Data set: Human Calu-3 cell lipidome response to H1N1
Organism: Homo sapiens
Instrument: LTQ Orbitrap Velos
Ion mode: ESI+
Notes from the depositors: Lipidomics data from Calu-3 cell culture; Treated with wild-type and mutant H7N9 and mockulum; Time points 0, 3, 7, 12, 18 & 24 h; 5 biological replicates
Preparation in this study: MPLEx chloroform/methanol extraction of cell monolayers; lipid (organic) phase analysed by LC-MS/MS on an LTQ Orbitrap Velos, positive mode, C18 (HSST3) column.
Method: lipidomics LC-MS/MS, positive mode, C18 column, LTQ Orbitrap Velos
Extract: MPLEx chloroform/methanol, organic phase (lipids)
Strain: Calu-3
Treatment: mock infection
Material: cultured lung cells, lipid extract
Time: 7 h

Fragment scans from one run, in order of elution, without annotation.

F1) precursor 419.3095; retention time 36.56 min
110.9750 <6%>; 117.0683 <13%>; 148.1623 <7%>; 149.0215 <100%>; 173.8781 <7%>; 258.9116 <5%>; 403.6804 <7%>

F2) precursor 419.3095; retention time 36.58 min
71.0640 <4%>; 127.1001 <63%>; 149.0936 <12%>; 167.0438 <5%>; 195.1390 <3%>; 217.2590 <3%>; 273.0434 <3%>; 275.0507 <100%>; 293.1862 <41%>; 297.1822 <4%>; 359.3591 <4%>; 363.0017 <2%>; 383.2912 <6%>; 389.1195 <3%>; 391.2340 <3%>; 401.2903 <27%>; 402.3594 <7%>; 410.7655 <3%>

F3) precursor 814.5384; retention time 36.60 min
184.0996 <20%>; 208.0162 <14%>; 607.5160 <12%>; 629.6527 <16%>; 673.5892 <11%>; 713.5590 <21%>; 718.2985 <25%>; 719.1965 <10%>; 727.5250 <15%>; 729.5023 <19%>; 733.8196 <13%>; 755.6005 <38%>; 770.4834 <30%>; 771.1794 <12%>; 778.7855 <11%>; 792.0587 <11%>; 796.5382 <100%>; 797.6061 <17%>

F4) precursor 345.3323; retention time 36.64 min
93.0500 <66%>; 127.1684 <2%>; 155.1668 <2%>; 253.1033 <7%>; 327.3062 <100%>; 328.3249 <2%>

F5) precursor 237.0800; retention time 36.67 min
116.9666 <83%>; 134.9769 <10%>; 152.9872 <3%>; 195.0335 <100%>; 237.0804 <7%>

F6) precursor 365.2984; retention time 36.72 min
123.1087 <8%>; 159.1535 <10%>; 207.0336 <5%>; 235.0531 <5%>; 237.1467 <5%>; 241.2935 <5%>; 248.1415 <5%>; 249.1810 <8%>; 303.1941 <9%>; 305.1135 <13%>; 307.1013 <6%>; 311.2159 <6%>; 319.2577 <11%>; 323.2064 <8%>; 329.2636 <11%>; 337.3351 <6%>; 347.2980 <100%>; 348.2521 <16%>

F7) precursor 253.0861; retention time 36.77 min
95.0846 <6%>; 108.9253 <48%>; 109.1003 <8%>; 116.9666 <32%>; 123.1153 <9%>; 126.9356 <9%>; 132.9615 <18%>; 150.9538 <16%>; 150.9718 <8%>; 168.9819 <100%>; 193.0003 <15%>; 195.0333 <36%>; 196.1683 <5%>; 211.0272 <9%>; 229.9205 <26%>; 235.1646 <7%>; 235.2014 <7%>; 239.9169 <9%>

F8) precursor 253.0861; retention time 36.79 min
59.0548 <27%>; 109.0571 <3%>; 137.0117 <4%>; 151.1161 <4%>; 153.2013 <3%>; 157.1680 <8%>; 168.9199 <6%>; 175.0302 <8%>; 177.0669 <15%>; 191.2222 <5%>; 193.0483 <29%>; 194.9921 <72%>; 197.1388 <9%>; 207.2138 <6%>; 210.9448 <67%>; 217.1215 <9%>; 235.0958 <100%>; 236.1184 <4%>

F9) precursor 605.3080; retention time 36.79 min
95.0846 <2%>; 97.1001 <1%>; 109.1000 <1%>; 121.0997 <1%>; 123.1153 <1%>; 135.1151 <1%>; 161.0941 <1%>; 213.0643 <1%>; 225.0645 <10%>; 265.2490 <1%>; 269.1268 <10%>; 279.1110 <4%>; 281.1268 <2%>; 315.0872 <1%>; 335.1732 <5%>; 337.1885 <6%>; 399.1435 <21%>; 605.3073 <100%>

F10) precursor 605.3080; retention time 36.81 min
161.0413 <3%>; 206.9899 <2%>; 213.0836 <3%>; 225.0805 <11%>; 265.2204 <2%>; 269.1541 <13%>; 279.0793 <6%>; 281.1622 <4%>; 335.1817 <8%>; 337.2153 <13%>; 399.1085 <87%>; 587.5757 <3%>; 588.3869 <2%>; 605.3063 <100%>

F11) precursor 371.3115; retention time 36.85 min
128.9710 <19%>; 146.9734 <18%>; 194.9473 <23%>; 241.0875 <29%>; 252.8931 <5%>; 259.0920 <100%>; 268.9146 <4%>; 287.0506 <2%>; 294.9389 <17%>; 311.0284 <8%>; 311.9955 <2%>; 325.2105 <3%>; 328.9654 <92%>; 329.9703 <6%>; 353.1098 <40%>; 354.1082 <4%>; 355.0947 <34%>

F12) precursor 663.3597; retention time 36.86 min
120.1082 <2%>; 184.0706 <100%>; 185.0740 <13%>; 225.0631 <3%>; 244.7492 <2%>; 293.1555 <2%>; 339.0616 <2%>; 399.1416 <5%>; 410.9500 <2%>; 474.8653 <3%>; 495.2593 <20%>; 527.2921 <12%>; 551.3202 <15%>; 605.3059 <82%>; 607.3793 <3%>

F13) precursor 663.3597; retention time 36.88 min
184.0367 <12%>; 356.3846 <2%>; 491.4184 <3%>; 523.6908 <3%>; 527.3422 <8%>; 551.3350 <7%>; 565.1784 <3%>; 570.4548 <2%>; 578.2408 <3%>; 603.5883 <3%>; 605.3125 <100%>; 607.4403 <48%>; 619.4197 <3%>; 625.0975 <2%>; 627.0246 <3%>; 628.5778 <3%>; 645.4963 <7%>; 646.6411 <3%>

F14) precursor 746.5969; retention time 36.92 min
183.9580 <100%>; 184.9374 <3%>; 219.1533 <3%>; 339.2315 <3%>; 400.8993 <2%>; 402.1708 <3%>; 473.2852 <9%>; 474.2573 <5%>; 547.3859 <6%>; 561.5791 <3%>; 593.0828 <3%>; 605.5891 <16%>; 687.4128 <4%>; 688.6565 <2%>; 710.0938 <3%>; 728.7068 <9%>; 729.5002 <6%>

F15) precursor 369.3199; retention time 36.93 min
324.3222 <4%>; 327.0735 <5%>; 369.3200 <100%>

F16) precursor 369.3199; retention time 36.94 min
146.8555 <6%>; 161.1431 <5%>; 179.1726 <12%>; 189.1814 <5%>; 215.2067 <12%>; 217.2125 <6%>; 229.2366 <5%>; 281.0736 <9%>; 295.1999 <5%>; 309.2261 <20%>; 311.1743 <8%>; 313.2429 <17%>; 324.3205 <16%>; 325.1112 <5%>; 327.0395 <100%>; 328.0052 <9%>; 351.2550 <65%>; 352.3908 <17%>

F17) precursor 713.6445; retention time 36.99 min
369.0894 <37%>; 411.3482 <11%>; 439.2575 <17%>; 535.8966 <14%>; 573.4299 <23%>; 584.2617 <14%>; 589.7563 <12%>; 615.5619 <64%>; 623.3705 <17%>; 628.5748 <42%>; 653.4672 <46%>; 654.3713 <16%>; 655.4297 <30%>; 669.9189 <36%>; 671.2543 <64%>; 695.3759 <75%>; 696.4362 <100%>; 704.8750 <22%>

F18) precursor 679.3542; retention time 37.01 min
183.9637 <28%>; 594.0052 <16%>; 605.7020 <16%>; 617.4836 <9%>; 618.8668 <11%>; 619.6508 <21%>; 621.3271 <58%>; 631.3201 <8%>; 633.6537 <9%>; 635.3386 <18%>; 644.5065 <8%>; 647.9495 <8%>; 660.8820 <33%>; 661.5767 <91%>; 662.5396 <100%>; 664.0414 <16%>; 669.8135 <12%>; 670.5969 <18%>

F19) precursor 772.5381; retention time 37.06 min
183.9818 <100%>; 185.0978 <3%>; 403.2249 <4%>; 470.1974 <4%>; 504.4595 <6%>; 520.4022 <8%>; 589.4530 <6%>; 613.5905 <4%>; 629.6792 <4%>; 687.5085 <12%>; 688.4185 <4%>; 709.2646 <4%>; 712.4760 <4%>; 713.5647 <29%>; 729.5876 <9%>; 738.3971 <4%>; 754.5802 <74%>; 755.3939 <12%>

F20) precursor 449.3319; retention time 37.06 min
98.0378 <27%>; 109.0745 <45%>; 111.1319 <26%>; 129.9281 <25%>; 147.1141 <23%>; 166.0635 <27%>; 170.1845 <22%>; 254.9986 <59%>; 307.3343 <25%>; 389.2947 <100%>; 394.1849 <30%>; 409.7839 <62%>

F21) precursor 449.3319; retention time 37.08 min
239.0873 <9%>; 329.1352 <14%>; 347.2953 <6%>; 361.4317 <6%>; 368.2607 <7%>; 370.1322 <8%>; 378.4576 <6%>; 389.2452 <29%>; 391.4796 <19%>; 393.2343 <15%>; 403.3774 <14%>; 405.3004 <11%>; 407.1555 <9%>; 413.2869 <12%>; 414.3222 <14%>; 420.4214 <7%>; 431.3990 <100%>; 432.3022 <34%>

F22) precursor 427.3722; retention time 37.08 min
95.0844 <4%>; 101.0584 <76%>; 109.0997 <4%>; 111.0426 <100%>; 129.0529 <40%>; 147.0641 <3%>; 164.9177 <2%>; 175.0429 <4%>; 184.0694 <3%>; 206.1313 <2%>; 253.9036 <2%>; 372.3119 <2%>; 385.3101 <9%>

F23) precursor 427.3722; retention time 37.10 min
111.0746 <3%>; 128.9654 <12%>; 269.1335 <100%>; 287.1335 <26%>; 367.2370 <4%>; 409.2389 <4%>; 410.1954 <3%>

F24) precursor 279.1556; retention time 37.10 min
95.0840 <14%>; 109.0999 <17%>; 121.1003 <11%>; 123.1153 <9%>; 149.0212 <100%>; 201.0412 <11%>; 243.2084 <11%>; 261.2167 <15%>

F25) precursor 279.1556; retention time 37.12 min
135.0990 <9%>; 139.1160 <4%>; 149.0444 <38%>; 150.1620 <4%>; 161.1140 <7%>; 167.0040 <23%>; 195.1195 <7%>; 203.1939 <3%>; 204.9195 <100%>; 219.0904 <6%>; 221.0565 <5%>; 233.2956 <4%>; 234.9746 <6%>; 236.1023 <4%>; 237.1069 <3%>; 243.2711 <8%>; 251.0424 <16%>; 261.1618 <54%>

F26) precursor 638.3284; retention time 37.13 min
113.0276 <2%>; 133.0964 <2%>; 224.9729 <2%>; 251.2594 <2%>; 337.0213 <3%>; 338.0227 <3%>; 339.3199 <2%>; 393.0796 <8%>; 394.0849 <7%>; 525.1727 <10%>; 526.1757 <38%>; 581.2366 <11%>; 582.2378 <100%>; 621.3021 <27%>

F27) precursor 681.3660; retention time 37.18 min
184.0700 <14%>; 250.2480 <3%>; 262.2492 <57%>; 263.2520 <13%>; 280.2608 <4%>; 377.0835 <3%>; 441.2831 <3%>; 518.4809 <2%>; 621.3013 <100%>

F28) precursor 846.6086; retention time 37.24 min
184.1866 <11%>; 510.3439 <13%>; 538.4420 <5%>; 562.2836 <5%>; 564.4412 <11%>; 590.3290 <5%>; 628.5013 <9%>; 661.6766 <91%>; 688.7203 <5%>; 726.7314 <6%>; 759.5588 <28%>; 761.3597 <13%>; 786.8409 <13%>; 787.5306 <57%>; 803.6781 <15%>; 810.7554 <12%>; 828.7396 <100%>; 846.6018 <36%>

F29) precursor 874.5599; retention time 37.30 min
564.2845 <4%>; 590.2715 <5%>; 592.2639 <5%>; 614.6273 <4%>; 689.0302 <9%>; 689.7043 <100%>; 700.5991 <5%>; 733.7332 <5%>; 754.8561 <9%>; 756.7059 <3%>; 787.4359 <19%>; 789.5278 <26%>; 815.5443 <27%>; 816.5332 <4%>; 830.4935 <6%>; 838.6926 <4%>; 856.5947 <34%>; 857.5537 <8%>

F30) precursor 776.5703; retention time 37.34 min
184.0854 <100%>; 185.2143 <17%>; 185.8701 <6%>; 506.5052 <8%>; 591.5142 <56%>; 630.4988 <5%>; 643.4724 <6%>; 652.5510 <6%>; 653.4886 <11%>; 679.3434 <5%>; 683.5818 <6%>; 717.1580 <5%>; 732.5883 <7%>; 733.6583 <23%>; 744.6205 <10%>; 746.5112 <10%>; 758.5415 <66%>; 759.4041 <15%>

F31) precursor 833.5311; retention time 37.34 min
122.9005 <3%>; 147.8889 <3%>; 163.1090 <4%>; 184.0707 <100%>; 185.0737 <11%>; 219.1712 <16%>; 220.9641 <3%>; 221.9880 <3%>; 286.0429 <3%>; 380.4217 <4%>; 447.3842 <3%>; 547.9503 <3%>; 595.0562 <4%>; 597.3526 <4%>; 745.4660 <5%>; 746.1400 <4%>; 746.4706 <35%>; 747.0309 <3%>

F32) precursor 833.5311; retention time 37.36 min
184.0978 <8%>; 219.2161 <9%>; 355.1470 <8%>; 356.0524 <21%>; 430.1764 <7%>; 478.7674 <7%>; 503.1098 <6%>; 592.3495 <13%>; 648.2604 <19%>; 735.1465 <8%>; 746.5436 <100%>; 748.6079 <11%>; 774.5380 <21%>; 777.4435 <7%>; 789.6774 <13%>; 797.5579 <6%>; 810.2510 <8%>; 815.5352 <25%>

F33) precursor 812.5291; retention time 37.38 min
207.9634 <84%>; 548.6810 <7%>; 578.4236 <11%>; 594.4116 <11%>; 605.6721 <100%>; 627.5469 <81%>; 629.6649 <16%>; 671.6193 <10%>; 684.4498 <9%>; 714.6622 <78%>; 724.9728 <11%>; 725.6052 <66%>; 727.3923 <7%>; 752.5996 <9%>; 753.6289 <22%>; 754.5433 <19%>; 794.5771 <44%>; 795.8737 <10%>

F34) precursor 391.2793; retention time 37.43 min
71.0792 <6%>; 113.0815 <27%>; 148.9726 <86%>; 166.9775 <20%>; 251.0957 <2%>; 261.0280 <30%>; 279.1217 <100%>; 373.2880 <5%>

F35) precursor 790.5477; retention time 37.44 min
184.0448 <11%>; 435.3371 <6%>; 490.2260 <11%>; 508.5576 <6%>; 585.3035 <4%>; 591.4809 <6%>; 599.0493 <5%>; 605.5873 <100%>; 608.5385 <5%>; 610.4463 <4%>; 617.3644 <5%>; 628.6401 <6%>; 649.4835 <5%>; 731.4652 <21%>; 747.4564 <5%>; 762.0740 <6%>; 772.7034 <22%>; 773.6453 <11%>

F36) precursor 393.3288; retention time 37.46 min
113.0163 <18%>; 149.0578 <33%>; 149.9901 <43%>; 151.0555 <46%>; 154.9949 <25%>; 167.2005 <11%>; 168.1935 <11%>; 168.9056 <11%>; 239.2011 <20%>; 263.1333 <14%>; 279.1971 <16%>; 280.3002 <33%>; 281.2211 <84%>; 319.3976 <9%>; 333.1519 <15%>; 357.3564 <15%>; 375.3521 <100%>; 376.3184 <15%>

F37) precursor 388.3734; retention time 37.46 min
91.0532 <57%>; 106.9553 <17%>; 119.0854 <20%>; 123.0889 <14%>; 133.0841 <70%>; 177.1101 <22%>; 191.1539 <16%>; 248.7218 <17%>; 285.8672 <17%>; 296.3280 <100%>; 376.9189 <18%>

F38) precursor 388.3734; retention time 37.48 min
300.7723 <3%>; 303.1566 <3%>; 328.1353 <3%>; 343.6928 <3%>; 358.1945 <3%>; 370.3599 <17%>; 371.2193 <100%>

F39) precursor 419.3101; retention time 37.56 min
71.0274 <6%>; 85.0806 <16%>; 113.1554 <4%>; 127.0766 <66%>; 148.9634 <10%>; 167.1010 <8%>; 261.0943 <5%>; 265.3142 <3%>; 275.1447 <99%>; 279.1659 <7%>; 289.1519 <2%>; 293.1408 <100%>; 297.2182 <3%>; 307.2356 <3%>; 361.0229 <3%>; 401.2572 <14%>; 402.2952 <5%>

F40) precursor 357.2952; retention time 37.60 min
106.9185 <4%>; 109.0997 <5%>; 115.0375 <100%>; 128.9520 <6%>; 133.0477 <6%>; 151.1484 <5%>; 187.1721 <4%>; 227.9204 <8%>; 236.8285 <4%>; 264.1374 <4%>; 267.9645 <22%>; 285.0082 <7%>; 286.0066 <5%>; 287.0038 <22%>; 316.8543 <73%>; 326.8486 <19%>; 335.8622 <4%>; 339.2038 <4%>

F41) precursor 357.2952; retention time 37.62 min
87.0458 <6%>; 115.0642 <26%>; 133.0642 <16%>; 193.0481 <2%>; 224.8427 <6%>; 227.2254 <8%>; 229.1627 <3%>; 245.1303 <100%>; 269.1531 <3%>; 271.0950 <3%>; 283.2760 <7%>; 287.2137 <3%>; 299.1076 <2%>; 315.2816 <3%>; 321.1140 <4%>; 325.3272 <2%>; 339.3278 <29%>; 340.0809 <7%>

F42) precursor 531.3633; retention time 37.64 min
191.1350 <7%>; 261.2429 <7%>; 401.1612 <6%>; 419.2469 <9%>; 455.3864 <11%>; 471.2883 <20%>; 472.5133 <6%>; 473.2841 <8%>; 486.4299 <8%>; 487.6579 <9%>; 488.4273 <23%>; 489.4633 <14%>; 495.3188 <12%>; 496.3867 <18%>; 513.5194 <100%>; 514.5035 <7%>; 515.1274 <8%>; 522.9377 <16%>

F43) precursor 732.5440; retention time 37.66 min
183.9800 <100%>; 464.1428 <4%>; 494.4198 <2%>; 496.3562 <3%>; 547.3983 <5%>; 573.6744 <8%>; 591.6190 <9%>; 609.7243 <3%>; 635.4840 <5%>; 643.4205 <5%>; 647.2394 <3%>; 672.4633 <3%>; 687.6530 <3%>; 714.4297 <23%>; 715.5487 <11%>

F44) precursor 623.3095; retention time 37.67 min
147.1149 <2%>; 148.1181 <1%>; 189.1620 <1%>; 244.9940 <1%>; 245.9970 <1%>; 295.1065 <1%>; 296.1092 <1%>; 297.1116 <1%>; 321.0236 <1%>; 322.0269 <1%>; 377.0855 <1%>; 378.0893 <1%>; 379.0915 <1%>; 433.1480 <4%>; 434.1512 <12%>; 435.1537 <11%>; 567.2469 <1%>; 623.3085 <100%>

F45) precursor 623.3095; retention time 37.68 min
241.1113 <4%>; 242.1217 <4%>; 271.2432 <4%>; 272.1741 <6%>; 273.2178 <4%>; 280.1068 <3%>; 335.1812 <4%>; 336.1552 <7%>; 337.1473 <6%>; 433.1322 <4%>; 434.1596 <15%>; 435.1516 <15%>; 455.1293 <3%>; 510.2390 <13%>; 511.2179 <26%>; 566.1913 <20%>; 567.2507 <81%>; 623.3154 <100%>

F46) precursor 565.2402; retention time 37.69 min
159.0784 <13%>; 175.0131 <5%>; 193.0387 <8%>; 213.1608 <10%>; 215.1402 <40%>; 223.0489 <82%>; 231.0743 <3%>; 241.0591 <10%>; 243.1714 <7%>; 271.2021 <49%>; 279.1109 <74%>; 297.1211 <9%>; 335.1729 <22%>; 377.0865 <12%>; 397.0549 <12%>; 453.1172 <61%>; 509.1783 <100%>; 565.2401 <39%>

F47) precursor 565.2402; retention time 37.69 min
215.0609 <4%>; 241.2277 <3%>; 271.1615 <10%>; 279.1708 <5%>; 335.1405 <18%>; 453.1364 <6%>; 509.1792 <100%>; 509.9703 <2%>; 547.4794 <2%>

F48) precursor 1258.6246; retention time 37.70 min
410.1455 <13%>; 436.3927 <13%>; 695.6984 <32%>; 708.7767 <23%>; 789.4619 <44%>; 803.0476 <9%>; 861.9890 <9%>; 983.9064 <18%>; 1098.2233 <17%>; 1098.9595 <15%>; 1100.5436 <15%>; 1138.4346 <31%>; 1164.0543 <15%>; 1172.4871 <100%>; 1174.3185 <38%>; 1197.7531 <35%>; 1205.5175 <9%>; 1230.7822 <9%>

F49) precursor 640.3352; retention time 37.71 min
283.2872 <11%>; 286.1526 <7%>; 349.2523 <7%>; 370.1431 <7%>; 384.1141 <7%>; 388.3575 <8%>; 434.2289 <13%>; 452.3810 <11%>; 528.4152 <11%>; 551.6182 <14%>; 555.9339 <12%>; 580.3951 <16%>; 583.1086 <22%>; 584.3079 <42%>; 585.7897 <11%>; 613.4598 <9%>; 622.4291 <19%>; 623.3625 <100%>

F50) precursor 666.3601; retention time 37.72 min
147.1150 <6%>; 215.1402 <8%>; 223.0489 <27%>; 241.0593 <4%>; 244.9940 <5%>; 271.2021 <13%>; 279.1110 <26%>; 295.1056 <3%>; 297.1215 <4%>; 321.0247 <3%>; 335.1728 <8%>; 377.0866 <6%>; 397.0555 <5%>; 433.1487 <39%>; 453.1172 <30%>; 509.1783 <53%>; 565.2403 <5%>; 621.3021 <100%>

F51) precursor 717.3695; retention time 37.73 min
97.0746 <12%>; 101.0584 <3%>; 107.9396 <3%>; 115.0742 <8%>; 127.9634 <3%>; 131.9203 <3%>; 163.1092 <13%>; 171.1357 <4%>; 177.0866 <4%>; 179.1039 <5%>; 184.0707 <100%>; 185.0742 <6%>; 217.1558 <27%>; 219.1712 <85%>; 300.7819 <3%>; 355.4181 <3%>; 383.1613 <3%>; 498.2266 <3%>

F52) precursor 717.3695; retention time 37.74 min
149.0095 <10%>; 184.0731 <100%>; 325.0034 <36%>; 434.3607 <36%>; 481.2022 <30%>; 482.3037 <30%>; 485.4549 <10%>; 503.6121 <61%>; 576.7059 <50%>; 593.6207 <14%>; 621.2919 <16%>; 643.2821 <9%>; 656.4938 <48%>; 657.5137 <96%>; 673.5085 <29%>; 698.6365 <47%>; 699.4407 <27%>; 700.3878 <72%>

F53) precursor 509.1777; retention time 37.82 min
143.0839 <3%>; 159.0786 <3%>; 175.0134 <4%>; 205.0390 <3%>; 223.0492 <100%>; 241.0595 <16%>; 267.1112 <2%>; 279.1112 <23%>; 297.1218 <12%>; 397.0556 <16%>; 453.1177 <40%>; 509.1790 <26%>

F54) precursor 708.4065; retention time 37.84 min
154.9771 <25%>; 184.0821 <26%>; 211.0914 <27%>; 437.0213 <42%>; 439.2710 <41%>; 481.7675 <43%>; 525.6561 <51%>; 546.0076 <36%>; 552.5220 <25%>; 575.4117 <20%>; 584.5983 <82%>; 621.4506 <100%>; 622.5181 <38%>; 650.5389 <22%>; 664.4766 <37%>; 675.1263 <61%>; 690.4897 <69%>; 691.6143 <39%>

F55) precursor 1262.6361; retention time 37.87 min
263.2643 <4%>; 544.2504 <6%>; 564.3568 <7%>; 569.3130 <3%>; 596.8736 <8%>; 662.2845 <4%>; 671.0590 <19%>; 720.9509 <5%>; 862.2617 <8%>; 951.5336 <100%>; 952.5859 <40%>; 1007.0802 <3%>; 1057.5464 <43%>; 1076.3093 <7%>; 1212.1565 <6%>; 1216.7474 <10%>; 1229.5743 <14%>; 1235.6774 <7%>

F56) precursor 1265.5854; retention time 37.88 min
643.3265 <66%>; 644.3213 <100%>; 645.3079 <66%>

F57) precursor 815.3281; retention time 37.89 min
466.2749 <11%>; 531.4170 <49%>; 561.2723 <28%>; 561.9607 <35%>; 639.1061 <11%>; 652.0851 <11%>; 735.3446 <45%>; 756.3287 <40%>; 757.2073 <16%>; 759.3997 <100%>; 796.4662 <34%>; 797.8933 <26%>; 803.6263 <28%>

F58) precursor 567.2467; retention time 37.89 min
147.1148 <21%>; 148.1184 <16%>; 215.1393 <25%>; 216.1437 <23%>; 223.0488 <59%>; 224.0522 <40%>; 225.0531 <26%>; 272.2062 <17%>; 279.1104 <17%>; 280.1142 <20%>; 281.1151 <15%>; 377.0876 <32%>; 378.0898 <66%>; 379.0922 <72%>; 455.1254 <24%>; 510.1776 <21%>; 511.1832 <46%>; 567.2455 <100%>

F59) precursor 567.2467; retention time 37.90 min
216.1479 <3%>; 241.2162 <2%>; 271.2162 <3%>; 272.2562 <4%>; 280.1364 <8%>; 281.2177 <3%>; 335.2284 <2%>; 336.2780 <6%>; 337.2234 <10%>; 377.1762 <4%>; 378.1559 <10%>; 379.2308 <4%>; 454.2407 <6%>; 455.1309 <8%>; 510.2700 <28%>; 511.2190 <100%>; 512.1908 <3%>

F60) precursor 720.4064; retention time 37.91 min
184.0951 <100%>; 259.7383 <14%>; 465.1802 <9%>; 482.5172 <27%>; 505.3725 <38%>; 541.8724 <8%>; 553.0784 <12%>; 594.6490 <12%>; 609.1915 <14%>; 621.2951 <54%>; 622.5365 <14%>; 635.9981 <17%>; 660.4299 <28%>; 683.8132 <9%>; 692.4697 <27%>; 699.4537 <26%>; 701.6332 <12%>; 702.5045 <21%>

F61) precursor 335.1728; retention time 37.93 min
159.0786 <2%>; 193.0385 <1%>; 197.1300 <1%>; 205.0385 <1%>; 213.1609 <1%>; 215.1400 <3%>; 223.0488 <12%>; 231.1714 <1%>; 243.1712 <8%>; 265.1318 <2%>; 269.1863 <1%>; 271.2021 <7%>; 277.1314 <2%>; 279.1109 <13%>; 281.1264 <2%>; 283.1423 <7%>; 295.1420 <6%>; 335.1729 <100%>

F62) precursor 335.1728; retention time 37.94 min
193.0373 <5%>; 205.1125 <6%>; 213.1419 <7%>; 215.2286 <4%>; 223.0781 <32%>; 231.0929 <2%>; 243.1311 <41%>; 271.1806 <32%>; 277.0800 <13%>; 279.0570 <100%>; 281.1710 <8%>; 283.1942 <6%>; 305.2105 <4%>; 335.1739 <27%>

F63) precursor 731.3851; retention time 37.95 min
102.0882 <3%>; 106.8488 <3%>; 111.0541 <7%>; 111.0900 <8%>; 124.9988 <3%>; 127.9654 <3%>; 139.9654 <3%>; 165.9826 <3%>; 184.0708 <100%>; 185.0739 <5%>; 293.7079 <3%>; 355.8831 <2%>; 509.1564 <4%>; 510.1557 <4%>; 559.2152 <3%>; 610.1857 <2%>; 643.2823 <15%>; 675.8565 <3%>

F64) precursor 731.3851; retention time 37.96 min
391.0734 <21%>; 431.2968 <17%>; 445.9863 <40%>; 475.3418 <17%>; 512.6003 <19%>; 525.0601 <36%>; 592.1343 <18%>; 615.3024 <38%>; 632.4330 <72%>; 658.5087 <10%>; 671.5140 <43%>; 675.4075 <54%>; 692.8033 <41%>; 697.3927 <22%>; 712.3796 <59%>; 713.6313 <77%>; 716.2032 <100%>; 722.3152 <45%>

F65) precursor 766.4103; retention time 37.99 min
128.1054 <100%>; 133.0846 <2%>; 146.1157 <46%>; 184.0708 <94%>; 509.1573 <3%>; 522.4570 <2%>; 565.2305 <3%>; 581.4694 <2%>; 621.2947 <3%>; 668.4490 <2%>

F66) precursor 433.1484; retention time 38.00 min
91.0532 <1%>; 98.9831 <4%>; 133.0996 <1%>; 147.1151 <11%>; 151.0137 <1%>; 159.0784 <1%>; 161.1305 <1%>; 163.0135 <2%>; 189.1613 <2%>; 210.9474 <1%>; 215.1402 <3%>; 223.0490 <4%>; 226.9839 <1%>; 244.9943 <21%>; 279.1110 <4%>; 321.0248 <9%>; 377.0872 <14%>; 433.1486 <100%>

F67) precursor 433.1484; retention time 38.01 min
187.1327 <2%>; 193.1234 <2%>; 215.0852 <13%>; 223.0530 <7%>; 240.8613 <3%>; 245.0855 <14%>; 279.1438 <20%>; 321.0942 <30%>; 377.0997 <100%>

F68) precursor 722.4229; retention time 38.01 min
100.1110 <56%>; 101.1142 <16%>; 102.0902 <25%>; 102.1266 <15%>; 124.9981 <2%>; 184.0709 <100%>; 185.0746 <14%>; 186.0746 <3%>

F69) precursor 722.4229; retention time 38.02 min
218.1895 <4%>; 315.3244 <6%>; 422.6780 <8%>; 431.8848 <8%>; 469.2911 <7%>; 472.6666 <9%>; 485.1340 <13%>; 494.7144 <10%>; 515.8673 <14%>; 589.6167 <9%>; 599.4258 <6%>; 631.1763 <18%>; 663.4808 <100%>; 667.0803 <22%>; 676.2385 <6%>; 704.5457 <20%>; 705.5034 <19%>; 719.3453 <13%>

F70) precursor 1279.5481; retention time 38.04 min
300.7020 <26%>; 535.4731 <42%>; 562.4859 <34%>; 599.9728 <33%>; 643.3856 <65%>; 659.2416 <37%>; 768.9246 <57%>; 855.8934 <41%>; 930.7974 <84%>; 1178.5322 <100%>; 1194.4799 <71%>; 1199.5834 <50%>; 1220.1222 <83%>; 1220.8367 <28%>; 1222.1124 <43%>; 1236.4072 <31%>; 1238.0729 <69%>; 1262.6211 <79%>

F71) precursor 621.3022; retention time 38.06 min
147.1149 <3%>; 159.0783 <4%>; 193.0384 <3%>; 213.1608 <4%>; 215.1401 <11%>; 223.0488 <16%>; 243.1712 <3%>; 244.9938 <2%>; 271.2020 <20%>; 279.1108 <19%>; 335.1729 <13%>; 377.0862 <4%>; 397.0543 <3%>; 433.1485 <28%>; 453.1169 <17%>; 509.1780 <38%>; 565.2396 <4%>; 621.3016 <100%>

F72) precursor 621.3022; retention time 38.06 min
215.0957 <4%>; 241.1602 <7%>; 271.1589 <12%>; 279.0596 <5%>; 335.1320 <17%>; 433.1669 <10%>; 453.1186 <4%>; 509.1945 <43%>; 565.2217 <100%>; 565.9402 <3%>

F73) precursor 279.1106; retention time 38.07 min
143.1280 <3%>; 159.0075 <11%>; 205.0442 <24%>; 215.1456 <12%>; 222.9565 <100%>; 225.1176 <11%>; 233.2518 <3%>; 261.2795 <8%>

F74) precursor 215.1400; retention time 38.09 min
93.1700 <6%>; 159.1507 <100%>; 173.2424 <8%>; 183.2464 <12%>; 187.0045 <8%>; 197.2510 <52%>
